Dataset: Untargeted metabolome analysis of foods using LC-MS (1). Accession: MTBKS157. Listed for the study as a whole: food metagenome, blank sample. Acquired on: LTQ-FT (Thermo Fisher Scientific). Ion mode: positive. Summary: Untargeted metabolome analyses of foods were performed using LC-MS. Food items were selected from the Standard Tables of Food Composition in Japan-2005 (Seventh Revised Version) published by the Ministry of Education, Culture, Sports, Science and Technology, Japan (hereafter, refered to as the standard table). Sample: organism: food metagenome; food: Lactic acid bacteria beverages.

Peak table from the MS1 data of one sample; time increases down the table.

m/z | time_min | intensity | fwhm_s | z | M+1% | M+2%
378.023 | 24.92 | 8.5e3 | 39 | - | - | -
471.089 | 24.98 | 5.1e4 | 25 | - | - | -
455.115 | 24.98 | 3.0e4 | 20 | - | - | -
433.133 | 24.98 | 2.6e4 | 25 | - | - | -
145.049 | 24.98 | 2.5e4 | 54 | - | - | -
387.222 | 24.98 | 1.6e4 | 17 | - | - | -
490.190 | 24.98 | 1.5e4 | 35 | - | - | -
1124.105 | 24.98 | 1.4e4 | 48 | - | - | -
352.197 | 24.98 | 1.2e4 | 13 | - | - | -
450.161 | 24.98 | 1.1e4 | 22 | - | - | -
383.029 | 24.98 | 9.4e3 | 13 | - | - | -
675.748 | 24.98 | 9.2e3 | 45 | - | - | -
220.081 | 24.98 | 8.1e3 | 20 | - | - | -
598.210 | 25.04 | 4.8e4 | 24 | - | - | -
562.951 | 25.04 | 1.7e4 | 185 | - | - | -
593.303 | 25.04 | 1.5e4 | 13 | - | - | -
201.075 | 25.04 | 5.5e3 | 74 | - | - | -
747.085 | 25.09 | 1.3e4 | 262 | - | - | -
674.484 | 25.09 | 9.2e3 | 71 | - | - | -
225.075 | 25.09 | 3.7e3 | 36 | - | - | -
508.202 | 25.13 | 2.2e4 | 32 | - | - | -
444.244 | 25.13 | 1.2e4 | 84 | - | - | -
380.192 | 25.18 | 3.4e4 | 23 | - | - | -
681.316 | 25.18 | 2.7e4 | 19 | 2 | 58 | -
166.086 | 25.18 | 2.4e4 | 32 | - | - | -
556.363 | 25.24 | 9.2e3 | 20 | - | - | -
803.447 | 25.30 | 1.2e4 | 87 | - | - | -
346.148 | 25.30 | 9.5e3 | 23 | - | - | -
1122.359 | 25.30 | 9.2e3 | 20 | - | - | -
365.104 | 25.36 | 8.4e3 | 43 | - | - | -
456.184 | 25.36 | 8.3e3 | 17 | - | - | -
761.306 | 25.46 | 2.7e4 | 24 | - | - | -
775.382 | 25.46 | 2.0e4 | 100 | 1 | 38 | -
424.164 | 25.46 | 1.3e4 | 13 | - | - | -
563.833 | 25.46 | 1.3e4 | 151 | - | - | -
291.106 | 25.46 | 4.0e3 | 16 | - | - | -
467.168 | 25.51 | 1.2e4 | 80 | - | - | -
172.169 | 25.51 | 6.6e3 | 87 | - | - | -
460.350 | 25.57 | 8.9e3 | 30 | - | - | -
600.290 | 25.74 | 4.9e4 | 28 | 2 | 55 | -
401.725 | 25.74 | 2.4e4 | 164 | - | - | -
740.293 | 25.74 | 1.7e4 | 17 | - | - | -
414.044 | 25.74 | 1.4e4 | 56 | - | - | -
187.060 | 25.80 | 4.3e3 | 33 | - | - | -
433.133 | 25.85 | 4.3e4 | 31 | 1 | 18 | -
271.080 | 25.85 | 1.0e4 | 29 | - | - | -
328.138 | 25.85 | 7.9e3 | 43 | - | - | -
776.392 | 25.85 | 6.7e3 | 38 | - | - | -
455.115 | 25.91 | 5.3e4 | 31 | 1 | 17 | -
577.318 | 25.91 | 3.5e4 | 61 | 1 | 28 | -
450.160 | 25.91 | 3.1e4 | 24 | - | - | -
220.081 | 25.91 | 1.9e4 | 26 | - | - | -
887.236 | 25.91 | 1.3e4 | 17 | - | - | -
343.124 | 25.91 | 5.1e3 | 32 | - | - | -
471.089 | 25.97 | 5.9e4 | 29 | 1 | 22 | 11
332.132 | 25.97 | 6.8e3 | 132 | - | - | -
598.211 | 26.14 | 4.0e4 | 57 | - | - | -
402.227 | 26.14 | 1.3e4 | 106 | - | - | -
967.424 | 26.14 | 1.1e4 | 43 | - | - | -
575.782 | 26.14 | 8.0e3 | 58 | - | - | -
1051.479 | 26.18 | 2.6e4 | 14 | 1 | 57 | -
526.240 | 26.18 | 2.5e4 | 17 | 2 | 73 | -
964.822 | 26.18 | 1.5e4 | 21 | - | - | -
385.158 | 26.18 | 1.3e4 | 28 | - | - | -
314.109 | 26.18 | 7.0e3 | 14 | - | - | -
380.192 | 26.22 | 5.6e4 | 23 | 1 | 18 | -
1037.525 | 26.22 | 1.9e4 | 28 | - | - | -
367.081 | 26.22 | 7.2e3 | 37 | - | - | -
437.202 | 26.32 | 7.2e4 | 20 | - | - | -
454.170 | 26.37 | 5.9e4 | 20 | 1 | 26 | -
599.256 | 26.37 | 3.2e4 | 30 | - | - | -
769.258 | 26.37 | 1.8e4 | 22 | - | - | -
553.259 | 26.37 | 1.5e4 | 73 | - | - | -
614.739 | 26.37 | 1.4e4 | 107 | - | - | -
677.021 | 26.37 | 9.7e3 | 112 | - | - | -
225.076 | 26.37 | 5.9e3 | 25 | - | - | -
508.201 | 26.42 | 7.4e4 | 32 | 1 | 27 | -
802.442 | 26.42 | 5.2e4 | 39 | 1 | 41 | -
504.232 | 26.42 | 2.1e4 | 20 | - | - | -
253.092 | 26.42 | 4.9e3 | 71 | - | - | -
346.149 | 26.47 | 3.5e4 | 26 | - | - | -
748.639 | 26.47 | 1.4e4 | 83 | - | - | -
381.078 | 26.47 | 9.8e3 | 42 | - | - | -
486.193 | 26.47 | 9.0e3 | 23 | - | - | -
520.458 | 26.47 | 7.5e3 | 46 | - | - | -
520.338 | 26.47 | 6.2e3 | 58 | - | - | -
556.362 | 26.52 | 3.4e4 | 34 | 1 | 34 | -
207.112 | 26.52 | 2.1e4 | 22 | - | - | -
518.837 | 26.52 | 8.1e3 | 26 | - | - | -
279.107 | 26.56 | 4.8e3 | 138 | - | - | -
967.424 | 26.59 | 1.6e4 | 36 | - | - | -
777.395 | 26.59 | 1.4e4 | 46 | - | - | -
520.714 | 26.59 | 8.7e3 | 82 | - | - | -
352.196 | 26.59 | 8.4e3 | 18 | - | - | -
392.180 | 26.59 | 5.6e3 | 11 | - | - | -
456.185 | 26.64 | 6.8e4 | 27 | 1 | 23 | -
843.096 | 26.64 | 1.5e4 | 85 | - | - | -
201.075 | 26.69 | 3.9e3 | 37 | - | - | -
205.090 | 26.75 | 4.2e3 | 55 | - | - | -
571.215 | 26.81 | 2.3e4 | 68 | 1 | 25 | -
875.470 | 26.81 | 1.9e4 | 19 | - | - | -
291.107 | 26.81 | 1.4e4 | 31 | - | - | -
385.194 | 26.81 | 7.5e3 | 27 | - | - | -
675.747 | 26.88 | 7.9e3 | 47 | - | - | -
615.791 | 26.88 | 6.4e3 | 23 | - | - | -
329.064 | 26.88 | 5.4e3 | 15 | - | - | -
460.340 | 26.95 | 7.3e3 | 34 | - | - | -
520.343 | 26.95 | 5.3e3 | 38 | - | - | -
464.259 | 27.01 | 1.8e4 | 27 | - | - | -
452.213 | 27.08 | 1.9e4 | 18 | - | - | -
494.755 | 27.08 | 9.5e3 | 26 | - | - | -
1124.094 | 27.08 | 9.3e3 | 30 | - | - | -
967.402 | 27.20 | 9.3e3 | 54 | - | - | -
669.013 | 27.20 | 6.6e3 | 49 | - | - | -
673.220 | 27.25 | 8.9e3 | 38 | - | - | -
283.263 | 27.32 | 5.4e3 | 57 | - | - | -
520.334 | 27.39 | 4.8e3 | 42 | - | - | -
290.074 | 27.39 | 4.7e3 | 30 | - | - | -
517.347 | 27.39 | 4.5e3 | 31 | - | - | -
683.334 | 27.45 | 1.6e4 | 30 | 1 | 35 | -
517.716 | 27.45 | 1.3e4 | 61 | - | - | -
232.154 | 27.45 | 1.0e4 | 45 | - | - | -
502.014 | 27.45 | 9.7e3 | 81 | - | - | -
1122.363 | 27.45 | 7.3e3 | 21 | - | - | -
102.091 | 27.45 | 4.2e3 | 18 | - | - | -
713.418 | 27.51 | 4.7e4 | 20 | 1 | 41 | -
1019.449 | 27.51 | 3.9e4 | 23 | 1 | 42 | -
738.299 | 27.51 | 3.4e4 | 24 | 1 | 36 | -
725.270 | 27.51 | 1.6e4 | 19 | - | - | -
1020.441 | 27.51 | 1.4e4 | 26 | - | - | -
510.228 | 27.51 | 1.0e4 | 19 | - | - | -
560.757 | 27.51 | 5.7e3 | 26 | - | - | -
501.763 | 27.55 | 1.0e4 | 60 | - | - | -
266.232 | 27.55 | 4.2e3 | 66 | - | - | -
461.505 | 27.60 | 8.5e3 | 38 | - | - | -
372.163 | 27.71 | 8.1e4 | 20 | 2 | 33 | -
743.317 | 27.71 | 3.9e4 | 20 | - | - | -
471.089 | 27.71 | 3.4e4 | 27 | - | - | -
455.115 | 27.71 | 2.7e4 | 27 | - | - | -
450.160 | 27.71 | 1.9e4 | 23 | - | - | -
273.096 | 27.71 | 5.7e3 | 42 | - | - | -
265.091 | 27.71 | 3.6e3 | 45 | - | - | -
433.133 | 27.76 | 2.3e4 | 28 | - | - | -
504.228 | 27.76 | 2.0e4 | 20 | - | - | -
1124.109 | 27.76 | 1.0e4 | 37 | - | - | -
371.186 | 27.76 | 9.2e3 | 14 | - | - | -
675.751 | 27.83 | 7.5e3 | 34 | - | - | -
520.709 | 27.83 | 6.2e3 | 23 | - | - | -
615.001 | 27.83 | 5.4e3 | 38 | - | - | -
706.806 | 27.89 | 1.2e4 | 15 | - | - | -
698.305 | 27.89 | 7.4e3 | 15 | - | - | -
748.641 | 27.96 | 8.3e3 | 15 | - | - | -
102.091 | 27.96 | 3.3e3 | 22 | - | - | -
220.118 | 28.02 | 8.2e4 | 26 | 1 | 10 | -
242.099 | 28.02 | 1.1e4 | 34 | - | - | -
802.446 | 28.02 | 8.1e3 | 49 | - | - | -
477.184 | 28.02 | 8.0e3 | 17 | - | - | -
461.210 | 28.07 | 3.7e4 | 20 | - | - | -
493.147 | 28.07 | 1.6e4 | 20 | - | - | -
360.212 | 28.07 | 1.1e4 | 17 | - | - | -
265.175 | 28.07 | 8.7e3 | 26 | - | - | -
560.646 | 28.07 | 7.3e3 | 47 | - | - | -
258.073 | 28.12 | 1.6e4 | 31 | - | - | -
294.933 | 28.12 | 1.2e4 | 15 | - | - | -
420.740 | 28.12 | 7.9e3 | 30 | - | - | -
380.193 | 28.16 | 5.6e3 | 22 | - | - | -
290.160 | 28.26 | 5.6e4 | 22 | 2 | 33 | -
658.339 | 28.26 | 2.7e4 | 18 | - | - | -
579.313 | 28.26 | 2.6e4 | 22 | - | - | -
619.682 | 28.26 | 2.2e4 | 21 | - | - | -
542.766 | 28.34 | 4.5e4 | 18 | - | - | -
701.350 | 28.34 | 2.3e4 | 18 | - | - | -
561.277 | 28.34 | 1.6e4 | 18 | - | - | -
365.105 | 28.34 | 5.6e3 | 34 | - | - | -
660.839 | 28.43 | 7.2e4 | 20 | - | - | -
660.589 | 28.43 | 5.5e4 | 20 | 2 | 101 | -
528.673 | 28.43 | 5.2e4 | 30 | - | - | -
528.874 | 28.43 | 4.8e4 | 20 | - | - | -
529.075 | 28.43 | 4.4e4 | 20 | - | - | -
545.624 | 28.43 | 3.1e4 | 21 | 3 | 110 | -
587.269 | 28.43 | 2.8e4 | 16 | - | - | -
698.633 | 28.43 | 6.3e3 | 39 | - | - | -
496.263 | 28.51 | 6.1e4 | 26 | - | - | -
496.463 | 28.51 | 6.0e4 | 21 | - | - | -
496.664 | 28.51 | 5.8e4 | 21 | - | - | -
620.828 | 28.51 | 4.1e4 | 26 | - | - | -
554.860 | 28.51 | 4.0e4 | 16 | - | - | -
555.061 | 28.51 | 3.3e4 | 16 | - | - | -
554.656 | 28.51 | 3.0e4 | 45 | - | - | -
522.941 | 28.51 | 2.7e4 | 21 | - | - | -
748.634 | 28.51 | 1.2e4 | 39 | - | - | -
271.081 | 28.51 | 1.2e4 | 21 | - | - | -
1124.101 | 28.51 | 1.0e4 | 34 | - | - | -
460.337 | 28.51 | 8.1e3 | 36 | - | - | -
669.013 | 28.51 | 6.0e3 | 41 | - | - | -
463.852 | 28.60 | 8.0e4 | 21 | - | - | -
580.315 | 28.60 | 7.4e4 | 26 | - | - | -
464.252 | 28.60 | 7.0e4 | 21 | - | - | -
772.749 | 28.60 | 5.6e4 | 21 | - | - | -
541.247 | 28.60 | 5.6e4 | 15 | - | - | -
431.643 | 28.60 | 5.0e4 | 20 | - | - | -
773.080 | 28.60 | 3.6e4 | 26 | 1 | 40 | -
464.454 | 28.60 | 3.4e4 | 21 | - | - | -
539.801 | 28.60 | 3.3e4 | 30 | - | - | -
450.157 | 28.60 | 9.6e3 | 35 | - | - | -
461.501 | 28.60 | 7.4e3 | 62 | - | - | -
498.538 | 28.69 | 7.4e4 | 20 | 2 | 52 | -
498.788 | 28.69 | 5.3e4 | 20 | - | - | -
431.441 | 28.69 | 5.0e4 | 20 | - | - | -
399.031 | 28.69 | 3.9e4 | 20 | - | - | -
431.842 | 28.69 | 3.5e4 | 20 | - | - | -
433.133 | 28.69 | 2.9e4 | 26 | - | - | -
718.399 | 28.69 | 2.7e4 | 25 | 3 | 138 | -
471.089 | 28.69 | 2.6e4 | 26 | - | - | -
664.716 | 28.69 | 2.4e4 | 35 | - | - | -
771.327 | 28.69 | 2.2e4 | 26 | 2 | 69 | -
455.115 | 28.69 | 2.1e4 | 26 | - | - | -
461.740 | 28.69 | 2.0e4 | 15 | - | - | -
423.197 | 28.69 | 1.1e4 | 48 | - | - | -
614.989 | 28.69 | 7.9e3 | 30 | - | - | -
847.061 | 28.69 | 7.8e3 | 24 | - | - | -
420.985 | 28.77 | 1.3e4 | 81 | - | - | -
502.263 | 28.77 | 1.1e4 | 45 | - | - | -
561.309 | 28.77 | 9.8e3 | 52 | - | - | -
563.831 | 28.77 | 9.8e3 | 138 | - | - | -
381.079 | 28.77 | 6.5e3 | 66 | - | - | -
733.578 | 28.85 | 2.4e4 | 14 | - | - | -
673.334 | 28.85 | 2.3e4 | 28 | - | - | -
497.237 | 28.85 | 2.3e4 | 24 | 3 | 74 | -
733.829 | 28.85 | 2.0e4 | 19 | - | - | -
673.223 | 28.85 | 1.0e4 | 82 | - | - | -
693.065 | 28.93 | 5.5e4 | 19 | - | - | -
693.317 | 28.93 | 4.1e4 | 29 | - | - | -
480.908 | 28.93 | 2.4e4 | 14 | - | - | -
102.091 | 28.93 | 8.9e3 | 174 | - | - | -
615.660 | 28.93 | 7.9e3 | 46 | - | - | -
172.169 | 28.93 | 5.5e3 | 86 | - | - | -
621.308 | 29.01 | 6.4e4 | 19 | - | - | -
311.157 | 29.01 | 5.2e4 | 19 | - | - | -
380.713 | 29.01 | 4.1e4 | 19 | - | - | -
560.979 | 29.01 | 1.5e4 | 80 | - | - | -
698.639 | 29.09 | 4.1e4 | 14 | - | - | -
424.229 | 29.09 | 3.5e4 | 28 | - | - | -
247.080 | 29.09 | 6.1e3 | 24 | - | - | -
489.765 | 29.17 | 1.3e4 | 18 | - | - | -
421.235 | 29.17 | 1.1e4 | 34 | - | - | -
764.350 | 29.17 | 8.6e3 | 32 | - | - | -
400.212 | 29.24 | 4.9e4 | 13 | - | - | -
372.163 | 29.24 | 3.1e4 | 18 | - | - | -
414.045 | 29.24 | 2.0e4 | 47 | - | - | -
242.035 | 29.24 | 1.9e4 | 23 | - | - | -
328.152 | 29.24 | 1.5e4 | 18 | - | - | -
312.107 | 29.24 | 1.2e4 | 18 | - | - | -
350.063 | 29.24 | 1.0e4 | 27 | - | - | -
562.510 | 29.24 | 7.5e3 | 54 | - | - | -
352.208 | 29.31 | 5.1e4 | 18 | - | - | -
843.088 | 29.31 | 1.6e4 | 27 | - | - | -
628.302 | 29.31 | 1.4e4 | 13 | - | - | -
326.207 | 29.39 | 3.3e4 | 70 | - | - | -
539.548 | 29.39 | 1.4e4 | 31 | - | - | -
283.263 | 29.39 | 7.1e3 | 27 | - | - | -
553.259 | 29.46 | 3.6e4 | 71 | - | - | -
967.415 | 29.46 | 1.4e4 | 126 | - | - | -
613.683 | 29.46 | 9.0e3 | 23 | - | - | -
232.154 | 29.54 | 7.4e4 | 28 | - | - | -
597.300 | 29.54 | 2.8e4 | 14 | - | - | -
597.553 | 29.54 | 2.8e4 | 18 | - | - | -
1120.616 | 29.54 | 1.4e4 | 32 | - | - | -
325.213 | 29.54 | 7.0e3 | 42 | - | - | -
486.238 | 29.62 | 4.4e4 | 14 | 2 | 62 | -
557.039 | 29.62 | 3.0e4 | 28 | - | - | -
556.788 | 29.62 | 2.7e4 | 19 | 2 | 61 | -
460.449 | 29.62 | 2.1e4 | 19 | - | - | -
599.302 | 29.62 | 1.7e4 | 19 | - | - | -
575.312 | 29.70 | 3.7e4 | 28 | - | - | -
516.525 | 29.70 | 3.5e4 | 28 | - | - | -
575.062 | 29.70 | 3.2e4 | 29 | 2 | 90 | -
615.576 | 29.70 | 1.7e4 | 28 | - | - | -
460.651 | 29.70 | 1.3e4 | 19 | - | - | -
688.033 | 29.70 | 1.3e4 | 24 | - | - | -
428.039 | 29.70 | 8.9e3 | 19 | - | - | -
516.274 | 29.78 | 3.8e4 | 41 | 2 | 43 | -
435.248 | 29.78 | 3.7e4 | 19 | - | - | -
435.500 | 29.78 | 2.7e4 | 24 | - | - | -
570.271 | 29.78 | 2.1e4 | 30 | - | - | -
450.160 | 29.78 | 1.3e4 | 24 | - | - | -
340.683 | 29.78 | 8.3e3 | 36 | - | - | -
476.013 | 29.86 | 3.0e4 | 19 | - | - | -
471.089 | 29.86 | 2.9e4 | 24 | - | - | -
481.131 | 29.86 | 1.2e4 | 128 | - | - | -
554.257 | 29.86 | 6.6e3 | 30 | - | - | -
641.822 | 29.94 | 3.0e4 | 47 | 2 | 71 | -
386.684 | 29.94 | 2.3e4 | 38 | 2 | 33 | -
428.217 | 30.02 | 4.4e4 | 47 | 3 | 65 | -
677.020 | 30.02 | 1.2e4 | 64 | - | - | -
563.249 | 30.02 | 1.0e4 | 42 | - | - | -
777.397 | 30.08 | 6.3e4 | 16 | - | - | -
571.626 | 30.08 | 5.4e4 | 16 | - | - | -
572.295 | 30.08 | 3.2e4 | 16 | - | - | -
229.154 | 30.14 | 1.5e4 | 29 | - | - | -
690.380 | 30.14 | 1.0e4 | 24 | - | - | -
223.081 | 30.14 | 9.3e3 | 94 | - | - | -
619.281 | 30.14 | 7.6e3 | 20 | - | - | -
307.103 | 30.14 | 5.3e3 | 125 | - | - | -
610.250 | 30.20 | 2.1e4 | 20 | - | - | -
618.276 | 30.27 | 5.2e4 | 37 | 3 | 80 | -
616.278 | 30.34 | 8.2e4 | 13 | - | - | -
616.478 | 30.34 | 6.9e4 | 13 | - | - | -
616.678 | 30.34 | 5.6e4 | 13 | - | - | -
769.840 | 30.34 | 5.1e4 | 13 | 2 | 120 | -
616.076 | 30.34 | 5.0e4 | 13 | - | - | -
616.879 | 30.34 | 3.0e4 | 16 | - | - | -
255.134 | 30.34 | 2.8e4 | 20 | - | - | -
843.094 | 30.34 | 2.3e4 | 69 | - | - | -
935.926 | 30.34 | 2.0e4 | 17 | 2 | 68 | -
750.199 | 30.34 | 1.9e4 | 101 | - | - | -
560.321 | 30.34 | 1.8e4 | 33 | - | - | -
781.358 | 30.34 | 1.6e4 | 28 | - | - | -
328.666 | 30.34 | 1.6e4 | 49 | - | - | -
747.083 | 30.34 | 1.5e4 | 65 | - | - | -
1125.864 | 30.34 | 1.1e4 | 59 | - | - | -
266.232 | 30.34 | 5.3e3 | 20 | - | - | -
614.736 | 30.41 | 2.2e4 | 90 | - | - | -
1124.110 | 30.41 | 1.4e4 | 78 | - | - | -
675.751 | 30.41 | 1.1e4 | 39 | - | - | -
615.789 | 30.41 | 9.3e3 | 20 | - | - | -
729.329 | 30.48 | 8.8e4 | 12 | 2 | 127 | -
584.066 | 30.48 | 8.5e4 | 17 | - | - | -
463.592 | 30.48 | 7.5e4 | 16 | - | - | -
639.569 | 30.48 | 2.2e4 | 45 | - | - | -
583.559 | 30.48 | 2.1e4 | 17 | - | - | -
516.970 | 30.48 | 1.5e4 | 188 | - | - | -
725.323 | 30.48 | 1.5e4 | 22 | - | - | -
483.068 | 30.48 | 7.6e3 | 45 | - | - | -
583.665 | 30.54 | 6.2e4 | 17 | - | - | -
584.267 | 30.54 | 4.4e4 | 17 | - | - | -
518.036 | 30.54 | 2.7e4 | 25 | - | - | -
639.823 | 30.54 | 2.5e4 | 50 | - | - | -
232.154 | 30.54 | 1.5e4 | 30 | - | - | -
934.434 | 30.61 | 7.5e4 | 17 | 1 | 65 | -
552.056 | 30.61 | 4.2e4 | 13 | - | - | -
560.317 | 30.61 | 1.4e4 | 186 | - | - | -
201.075 | 30.61 | 8.4e3 | 63 | - | - | -
599.059 | 30.70 | 6.0e4 | 33 | 2 | 89 | -
599.311 | 30.70 | 5.8e4 | 50 | 2 | 38 | -
483.243 | 30.70 | 4.2e4 | 22 | - | - | -
798.743 | 30.70 | 1.7e4 | 58 | - | - | -
465.206 | 30.70 | 1.3e4 | 23 | - | - | -
466.574 | 30.76 | 1.5e4 | 48 | - | - | -
640.073 | 30.76 | 1.5e4 | 54 | - | - | -
502.736 | 30.85 | 8.8e4 | 29 | 2 | 55 | -
747.074 | 30.85 | 1.4e4 | 43 | - | - | -
554.294 | 30.85 | 1.3e4 | 30 | - | - | -
554.545 | 30.85 | 1.2e4 | 43 | - | - | -
744.392 | 30.93 | 5.4e4 | 41 | 3 | 121 | -
559.296 | 30.93 | 4.6e4 | 103 | - | - | -
690.119 | 30.93 | 4.2e4 | 20 | - | - | -
764.351 | 30.93 | 3.4e4 | 20 | - | - | -
689.917 | 30.93 | 2.7e4 | 25 | - | - | -
964.818 | 30.93 | 2.4e4 | 74 | - | - | -
379.213 | 30.93 | 2.2e4 | 25 | - | - | -
799.074 | 30.93 | 1.6e4 | 54 | - | - | -
336.165 | 30.93 | 1.2e4 | 32 | - | - | -
690.375 | 31.01 | 5.2e4 | 49 | 3 | 146 | -
480.243 | 31.01 | 1.8e4 | 50 | 3 | 100 | -
287.222 | 31.01 | 8.2e3 | 46 | - | - | -
657.508 | 31.09 | 4.0e4 | 20 | - | - | -
635.816 | 31.09 | 2.5e4 | 24 | - | - | -
657.904 | 31.09 | 2.4e4 | 15 | - | - | -
657.705 | 31.09 | 2.2e4 | 24 | - | - | -
693.977 | 31.09 | 1.6e4 | 25 | - | - | -
640.328 | 31.09 | 1.0e4 | 54 | - | - | -
266.231 | 31.09 | 6.1e3 | 26 | - | - | -
671.323 | 31.17 | 5.8e4 | 14 | 2 | 74 | -
781.118 | 31.17 | 5.5e4 | 29 | 2 | 74 | -
625.096 | 31.17 | 5.4e4 | 23 | - | - | -
625.495 | 31.17 | 5.0e4 | 24 | - | - | -
421.710 | 31.17 | 4.9e4 | 26 | - | - | -
625.298 | 31.17 | 4.4e4 | 22 | - | - | -
780.866 | 31.17 | 4.0e4 | 24 | - | - | -
624.897 | 31.17 | 3.2e4 | 23 | - | - | -
625.698 | 31.17 | 2.5e4 | 14 | - | - | -
832.347 | 31.17 | 1.6e4 | 23 | - | - | -
702.323 | 31.17 | 1.2e4 | 34 | - | - | -
790.377 | 31.17 | 7.6e3 | 24 | - | - | -
515.583 | 31.26 | 1.9e4 | 41 | 3 | 86 | -
478.272 | 31.26 | 1.6e4 | 49 | - | - | -
518.461 | 31.26 | 1.3e4 | 148 | - | - | -
261.097 | 31.26 | 5.5e3 | 57 | - | - | -
477.771 | 31.32 | 7.1e4 | 58 | - | - | -
477.520 | 31.32 | 6.3e4 | 44 | 2 | 69 | -
636.360 | 31.32 | 5.6e4 | 44 | 3 | 112 | -
471.090 | 31.32 | 2.9e4 | 24 | - | - | -
450.159 | 31.32 | 2.5e4 | 16 | - | - | -
392.287 | 31.32 | 8.8e3 | 308 | - | - | -
935.425 | 31.39 | 7.5e4 | 16 | 2 | 70 | -
772.361 | 31.39 | 4.8e4 | 16 | 1 | 53 | -
563.252 | 31.39 | 4.5e4 | 16 | - | - | -
989.908 | 31.39 | 3.9e4 | 16 | 2 | 87 | -
636.581 | 31.39 | 3.5e4 | 14 | - | - | -
